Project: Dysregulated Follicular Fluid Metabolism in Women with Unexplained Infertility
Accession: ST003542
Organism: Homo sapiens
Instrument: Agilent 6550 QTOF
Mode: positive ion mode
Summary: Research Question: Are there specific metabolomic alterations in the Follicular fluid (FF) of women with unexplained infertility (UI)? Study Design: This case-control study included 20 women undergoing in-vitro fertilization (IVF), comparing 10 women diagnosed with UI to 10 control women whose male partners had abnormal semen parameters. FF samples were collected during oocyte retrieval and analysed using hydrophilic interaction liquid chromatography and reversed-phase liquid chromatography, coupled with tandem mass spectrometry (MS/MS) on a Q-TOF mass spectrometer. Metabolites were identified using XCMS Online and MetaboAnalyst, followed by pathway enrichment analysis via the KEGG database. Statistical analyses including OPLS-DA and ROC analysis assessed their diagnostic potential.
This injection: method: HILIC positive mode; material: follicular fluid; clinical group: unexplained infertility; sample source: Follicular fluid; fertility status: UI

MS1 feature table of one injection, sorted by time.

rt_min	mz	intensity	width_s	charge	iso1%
17.74	855.7335	8.0e3	21	1	64
17.74	907.7642	6.5e3	18	1	56
17.74	864.7918	6.4e3	26	-	-
17.74	890.8088	4.8e3	17	1	57
17.74	419.0833	4.1e3	94	-	-
17.74	888.7933	3.8e3	18	-	-
17.74	866.8035	2.7e3	26	-	-
17.74	892.8195	2.6e3	21	-	-
17.74	607.3860	1.7e3	169	-	-
17.74	253.1625	1.7e3	200	-	-
17.74	290.1189	1.5e3	54	-	-
17.83	393.3346	1.6e3	73	-	-
17.83	287.1027	1.4e3	31	-	-
17.89	531.3938	2.9e3	280	-	-
17.89	488.3895	2.3e3	89	-	-
17.89	260.2344	2.3e3	121	-	-
17.89	439.3767	2.1e3	96	-	-
17.89	433.0987	2.1e3	60	-	-
17.89	261.0857	1.9e3	38	-	-
17.89	283.0675	1.9e3	22	-	-
17.89	920.8514	1.4e3	17	-	-
17.89	610.1791	1.3e3	155	-	-
17.97	628.5447	3.4e3	69	-	-
17.97	544.4522	2.4e3	88	-	-
17.97	121.0323	2.2e3	109	-	-
17.97	283.1726	2.2e3	87	-	-
17.97	119.0145	2.1e3	117	-	-
17.97	319.2847	1.8e3	73	-	-
17.97	141.1006	1.7e3	82	-	-
17.97	513.4136	1.5e3	191	-	-
17.97	313.2713	1.3e3	40	-	-
17.97	685.6110	1.3e3	21	-	-
17.97	273.0907	1.1e3	48	-	-
18.03	200.0926	7.8e3	125	-	-
18.03	778.5475	4.8e3	208	-	-
18.03	161.0604	4.4e3	115	-	-
18.03	131.0145	3.7e3	88	-	-
18.03	681.4788	2.1e3	152	-	-
18.03	572.4815	2.0e3	78	-	-
18.03	352.3175	1.7e3	300	-	-
18.03	411.1078	1.5e3	60	-	-
18.03	601.4662	1.3e3	108	-	-
18.03	411.3439	1.2e3	26	-	-
18.03	291.0897	1.1e3	31	-	-
18.12	276.1034	4.0e3	88	-	-
18.12	336.3217	2.8e3	173	-	-
18.12	600.5133	2.6e3	76	-	-
18.12	108.0432	1.9e3	272	-	-
18.12	327.1983	1.8e3	128	-	-
18.12	377.3215	1.5e3	74	-	-
18.12	530.3071	1.5e3	221	-	-
18.12	608.3855	1.4e3	105	-	-
18.12	330.3332	1.4e3	82	-	-
18.12	268.1551	1.4e3	74	-	-
18.12	248.0689	1.4e3	72	-	-
18.12	252.1189	1.4e3	131	-	-
18.12	703.5332	1.2e3	69	-	-
18.18	180.0790	6.8e3	120	-	-
18.18	230.1035	2.7e3	92	-	-
18.18	680.6603	2.5e3	243	-	-
18.18	801.1388	2.5e3	73	-	-
18.18	536.1604	1.8e3	97	-	-
18.18	227.1728	1.7e3	264	-	-
18.18	150.0230	1.7e3	196	-	-
18.18	157.1342	1.7e3	291	-	-
18.18	303.1357	1.5e3	294	-	-
18.18	305.2999	1.4e3	26	-	-
18.18	432.2332	1.2e3	74	-	-
18.26	116.9986	5.5e3	110	-	-
18.26	246.0777	3.1e3	272	-	-
18.26	251.1153	2.7e3	274	-	-
18.26	408.3643	1.7e3	63	-	-
18.26	629.5476	1.3e3	30	-	-
18.26	406.2150	1.3e3	100	-	-
18.32	133.0297	2.3e3	122	-	-
18.32	520.3284	1.5e3	116	-	-
18.32	395.3497	1.3e3	43	-	-
18.32	105.0685	1.2e3	26	-	-
18.32	564.3536	1.2e3	35	-	-
18.41	335.0972	2.6e3	86	-	-
18.41	325.1732	1.6e3	241	-	-
18.41	331.1274	1.4e3	241	-	-
18.41	194.1168	1.3e3	66	-	-
18.41	260.0940	1.3e3	92	-	-
18.41	398.1972	1.3e3	130	-	-
18.41	126.1262	1.3e3	26	-	-
18.41	469.3879	1.3e3	211	-	-
18.41	322.1729	1.2e3	29	-	-
18.41	215.1224	1.1e3	105	-	-
18.46	324.1582	1.7e3	160	-	-
18.46	200.2353	1.5e3	300	-	-
18.46	259.1108	1.3e3	172	-	-
18.46	318.0957	1.3e3	29	-	-
18.46	380.2167	1.3e3	67	-	-
18.46	226.1090	1.3e3	132	-	-
18.46	280.1911	1.0e3	38	-	-
18.55	281.1396	1.9e3	138	-	-
18.55	301.1963	1.8e3	106	-	-
18.55	280.2607	1.6e3	57	-	-
18.55	258.2764	1.5e3	292	-	-
18.55	214.1189	1.5e3	43	-	-
18.55	266.1035	1.3e3	89	-	-
18.55	490.2655	1.2e3	29	-	-
18.55	363.1733	1.2e3	44	-	-
18.55	694.4886	1.1e3	52	-	-
18.61	462.2339	1.6e3	120	-	-
18.69	310.1454	1.8e3	68	-	-
18.69	309.1810	1.5e3	48	-	-
18.69	291.0863	1.4e3	105	-	-
18.69	760.5762	1.2e3	75	-	-
18.69	130.0632	1.2e3	52	-	-
18.69	367.1686	1.1e3	29	-	-
18.69	238.1058	1.1e3	52	-	-
18.75	192.0745	1.7e3	198	-	-
18.75	238.0625	1.6e3	235	-	-
18.75	800.6108	1.5e3	46	-	-
18.75	732.5416	1.2e3	133	-	-
18.80	402.1635	1.3e3	91	-	-
18.80	565.0427	1.3e3	202	-	-
18.89	816.6361	1.2e3	160	-	-
18.89	284.3280	1.1e3	30	-	-
18.96	395.2281	1.4e3	88	-	-
18.96	623.0000	1.3e3	58	-	-
18.96	681.6642	1.2e3	48	-	-
18.96	271.1648	1.2e3	86	-	-
19.05	349.2112	1.8e3	236	-	-
19.05	620.4342	1.1e3	101	-	-
19.05	233.0825	1.1e3	66	-	-
19.05	244.2613	1.1e3	58	-	-
19.12	144.0790	1.7e3	75	-	-
19.12	245.0963	1.2e3	31	-	-
19.12	430.3187	1.1e3	51	-	-
19.12	269.1172	1.1e3	46	-	-
19.21	353.0576	1.2e3	136	-	-
19.21	311.1970	1.2e3	88	-	-
19.28	273.1642	1.6e3	291	-	-
19.28	752.7038	1.5e3	166	-	-
19.28	482.2603	1.4e3	219	-	-
19.28	248.1669	1.2e3	23	-	-
19.37	283.1905	2.3e3	154	-	-
19.37	190.0953	1.4e3	23	-	-
19.37	545.3978	1.4e3	215	-	-
19.37	568.5672	1.2e3	71	-	-
19.37	379.1982	1.1e3	41	-	-
19.37	367.1681	1.1e3	19	-	-
19.37	375.2538	1.1e3	41	-	-
19.44	214.2507	1.3e3	142	-	-
19.44	153.1366	1.3e3	125	-	-
19.44	634.4493	1.1e3	24	-	-
19.52	780.4397	4.2e3	184	-	-
19.52	606.5640	2.0e3	205	-	-
19.52	488.6509	1.9e3	191	-	-
19.52	528.8438	1.8e3	219	-	-
19.52	774.5231	1.6e3	146	-	-
19.52	680.9587	1.6e3	221	-	-
19.52	370.7372	1.6e3	152	-	-
19.52	318.2976	1.4e3	83	-	-
19.52	277.0911	1.4e3	29	-	-
19.52	342.2663	1.4e3	214	-	-
19.52	214.1190	1.3e3	118	-	-
19.52	747.7482	1.3e3	73	-	-
19.52	546.1702	1.2e3	143	-	-
19.60	782.4366	5.0e3	184	-	-
19.60	312.7793	2.1e3	199	-	-
19.60	762.6141	1.8e3	181	-	-
19.60	434.6869	1.7e3	178	-	-
19.60	770.5291	1.7e3	157	-	-
19.60	619.4339	1.6e3	204	-	-
19.60	340.1896	1.6e3	70	-	-
19.60	318.0975	1.5e3	132	-	-
19.60	653.6335	1.4e3	245	-	-
19.60	502.3723	1.4e3	225	-	-
19.60	576.4082	1.4e3	199	-	-
19.60	702.7185	1.3e3	108	-	-
19.60	463.2982	1.3e3	54	-	-
19.69	786.4307	2.5e3	188	-	-
19.69	490.6478	2.2e3	148	-	-
19.69	374.7314	1.9e3	214	-	-
19.69	775.4843	1.7e3	166	-	-
19.69	767.5695	1.6e3	166	-	-
19.69	309.1809	1.4e3	63	-	-
19.77	784.4335	4.2e3	175	-	-
19.77	432.6897	3.2e3	190	-	-
19.77	277.1178	1.8e3	39	-	-
19.77	772.5255	1.8e3	177	-	-
19.77	114.0645	1.8e3	177	-	-
19.77	765.5707	1.7e3	190	-	-
19.77	604.5671	1.5e3	136	-	-
19.77	724.4803	1.3e3	135	-	-
19.77	492.6452	1.3e3	108	-	-
19.86	430.6926	3.3e3	187	-	-
19.86	778.4427	2.6e3	170	-	-
19.86	135.0742	1.8e3	73	-	-
19.86	760.6164	1.8e3	166	-	-
19.86	750.7070	1.7e3	148	-	-
19.86	764.6131	1.6e3	107	-	-
19.86	666.5201	1.6e3	154	-	-
19.86	589.4240	1.3e3	69	-	-
19.86	256.2971	1.3e3	92	-	-
19.86	781.4751	1.2e3	34	-	-
19.86	610.5584	1.1e3	40	-	-
19.86	377.3196	1.1e3	49	-	-
19.93	314.7766	3.2e3	188	-	-
19.93	664.5217	1.7e3	172	-	-
20.02	372.7347	2.6e3	175	-	-
20.02	777.4811	2.0e3	163	-	-
20.02	316.7734	2.0e3	219	-	-
20.02	563.0452	1.8e3	221	-	-
20.02	428.6957	1.6e3	146	-	-
20.02	759.6564	1.6e3	158	-	-
20.02	488.3592	1.5e3	260	-	-
20.02	548.6064	1.5e3	132	-	-
20.02	372.9566	1.5e3	193	-	-
20.02	414.3227	1.4e3	211	-	-
20.02	754.6991	1.3e3	141	-	-
20.02	140.1159	1.0e3	44	-	-
20.10	644.7604	1.8e3	204	-	-
20.10	642.7631	1.8e3	214	-	-
20.10	266.1043	1.4e3	54	-	-
20.10	283.1722	1.4e3	48	-	-
20.10	638.6367	1.2e3	68	-	-
20.10	121.0307	1.1e3	39	-	-
20.10	273.0898	1.0e3	54	-	-
20.10	773.4883	1.0e3	19	-	-
20.18	276.1030	3.4e3	83	-	-
20.18	757.6589	1.8e3	185	-	-
20.18	295.0147	1.7e3	228	-	-
20.18	779.4790	1.6e3	129	-	-
20.18	608.5617	1.5e3	162	-	-
20.18	726.4734	1.3e3	68	-	-
20.18	681.6646	1.0e3	43	-	-
20.26	410.9303	2.3e3	223	-	-
20.26	135.0893	1.3e3	92	-	-
20.26	430.3182	1.3e3	54	-	-
20.26	190.0952	1.2e3	29	-	-
20.34	595.5858	2.0e3	238	-	-
20.34	769.5673	1.5e3	158	-	-
20.34	755.6631	1.4e3	178	-	-
20.34	800.6103	1.1e3	108	-	-
20.34	157.0950	1.1e3	44	-	-
20.34	645.4910	1.1e3	44	-	-
20.34	400.3857	1.0e3	25	-	-
20.42	258.8153	2.0e3	207	-	-
20.42	481.2576	1.7e3	230	-	-
20.42	738.9167	1.4e3	170	-	-
20.42	269.1172	1.0e3	29	-	-
20.50	547.1648	2.6e3	216	-	-
20.50	371.3234	1.5e3	172	-	-
20.50	400.3081	1.4e3	220	-	-
20.50	253.0430	1.4e3	101	-	-
20.50	161.0437	1.3e3	69	-	-
20.50	601.4663	1.3e3	155	-	-
20.50	815.6312	1.2e3	156	-	-
20.50	269.1019	1.2e3	43	-	-
20.50	768.5330	1.1e3	20	-	-
20.58	330.3335	1.3e3	134	-	-
20.58	419.2722	1.2e3	155	-	-
20.58	623.0007	1.2e3	88	-	-
20.58	737.5395	1.1e3	118	-	-
20.58	766.5321	1.1e3	59	-	-
20.58	624.6224	1.1e3	39	-	-
20.67	575.4087	2.0e3	234	-	-
20.74	408.9330	2.1e3	231	-	-
20.74	335.0988	2.1e3	152	-	-
20.74	524.8493	1.7e3	209	-	-
20.74	116.0695	1.6e3	59	-	-
20.74	260.0942	9.6e2	25	-	-
20.83	310.1467	1.5e3	143	-	-
20.83	760.5757	1.3e3	134	-	-
20.83	353.0585	1.2e3	94	-	-
20.83	463.2988	1.2e3	20	-	-
20.83	284.3285	1.2e3	79	-	-
20.83	351.0587	1.1e3	89	-	-
20.92	211.1504	1.5e3	168	-	-
20.92	596.5935	1.5e3	171	-	-
20.92	628.5422	1.1e3	34	-	-
20.99	447.1286	1.9e3	219	-	-
20.99	802.4052	1.4e3	128	-	-
21.07	786.5941	1.7e3	210	-	-
21.07	256.2969	1.2e3	116	-	-
21.16	545.1679	2.8e3	216	-	-
21.16	411.1077	1.7e3	134	-	-
21.16	293.1139	1.5e3	264	-	-
21.16	774.5942	1.5e3	213	-	-
21.16	367.1685	1.2e3	98	-	-
21.16	379.1985	1.1e3	74	-	-
21.16	740.4531	1.0e3	44	-	-
21.24	623.6145	1.7e3	227	-	-
21.24	666.6457	1.4e3	126	-	-
21.24	638.6462	1.2e3	84	-	-
21.24	542.8209	1.2e3	45	-	-
21.24	426.2155	1.1e3	35	-	-
21.24	512.4993	1.1e3	115	-	-
21.32	307.1289	1.5e3	202	-	-
21.32	480.2449	1.4e3	219	-	-
21.40	398.1966	1.2e3	64	-	-
21.40	327.1980	1.1e3	64	-	-
21.40	694.4852	1.0e3	39	-	-
21.49	796.4133	2.8e3	176	-	-
21.49	794.4164	1.5e3	118	-	-
21.49	245.0967	1.4e3	147	-	-
21.49	153.1370	1.4e3	69	-	-
21.49	532.3882	1.3e3	230	-	-
21.49	400.3864	1.3e3	45	-	-
21.49	357.1498	1.2e3	79	-	-
21.49	426.9040	1.2e3	25	-	-
21.49	351.0794	1.0e3	41	-	-
21.49	787.6017	9.8e2	45	-	-
21.57	798.4105	3.0e3	182	-	-
21.57	506.6221	1.6e3	35	-	-
21.57	215.1227	1.4e3	59	-	-
21.57	682.4920	1.2e3	74	-	-
21.57	183.1313	1.1e3	50	-	-
21.57	830.3571	1.1e3	20	-	-
21.66	309.1807	1.4e3	40	-	-
21.66	818.3787	1.3e3	30	-	-
21.66	624.5350	1.2e3	60	-	-
21.66	520.3286	1.1e3	109	-	-
21.74	281.1495	2.1e3	93	-	-
21.74	812.3877	1.8e3	50	-	-
21.74	816.3819	1.7e3	65	-	-
21.74	170.0940	1.4e3	101	-	-
21.74	622.5389	1.3e3	69	-	-
21.74	620.4345	1.2e3	40	-	-
21.74	318.2969	1.2e3	98	-	-
21.74	788.5012	1.1e3	40	-	-
21.74	781.5461	1.0e3	40	-	-
21.74	424.9066	9.8e2	50	-	-
21.83	213.1095	1.8e3	274	-	-
21.83	191.1517	1.6e3	72	-	-
21.83	308.9904	1.3e3	59	-	-
21.83	120.0619	1.0e3	34	-	-
21.83	139.0853	1.0e3	52	-	-
21.91	418.1693	1.6e3	29	-	-
21.91	432.1873	1.4e3	92	-	-
21.99	326.8968	5.8e3	19	-	-
21.99	288.9411	4.2e3	14	-	-
21.99	309.0356	3.6e3	23	-	-
21.99	283.1904	1.5e3	65	-	-
21.99	206.1376	1.3e3	64	-	-
21.99	127.1266	1.2e3	19	-	-
21.99	416.1739	1.0e3	39	-	-
22.07	759.1705	3.2e3	28	-	-
22.07	305.3002	1.5e3	216	-	-
22.07	605.4167	1.5e3	176	-	-
22.07	227.1450	1.4e3	78	-	-
22.07	174.1225	1.1e3	23	-	-
22.15	561.3918	1.6e3	220	-	-
22.15	301.1978	1.5e3	48	-	-
22.15	589.4236	1.4e3	69	-	-
22.22	110.0954	1.1e3	19	-	-
22.22	216.1355	9.8e2	28	-	-
22.30	311.1238	5.8e3	23	-	-
22.30	339.3697	2.9e3	37	-	-
22.30	376.1476	1.2e3	37	-	-
22.30	266.1044	1.2e3	41	-	-
22.38	355.3648	1.3e3	32	-	-
22.38	542.8208	1.2e3	37	-	-
22.38	468.2456	1.1e3	19	-	-
22.38	186.1230	1.1e3	32	-	-
22.38	482.2608	9.9e2	27	-	-
22.46	373.1183	4.3e3	32	-	-
22.46	387.1335	4.2e3	28	-	-
22.46	429.1172	4.0e3	28	-	-
22.46	385.1760	3.4e3	32	-	-
22.46	431.1153	1.9e3	23	-	-
22.46	445.0922	1.7e3	18	-	-
22.46	487.0759	1.7e3	23	-	-
22.46	285.2073	1.6e3	32	-	-
22.46	569.2153	1.4e3	18	-	-
22.53	415.1023	4.1e3	32	-	-
22.53	359.1034	2.2e3	22	-	-
22.53	473.0602	2.1e3	23	-	-
22.53	417.1002	1.7e3	23	-	-
22.53	158.1519	1.1e3	55	-	-
22.53	694.4854	9.8e2	56	-	-
22.60	343.1285	7.6e3	22	-	-
22.60	401.0864	2.0e3	18	-	-
22.68	409.2067	1.1e3	41	-	-
22.68	780.5804	9.3e2	50	-	-
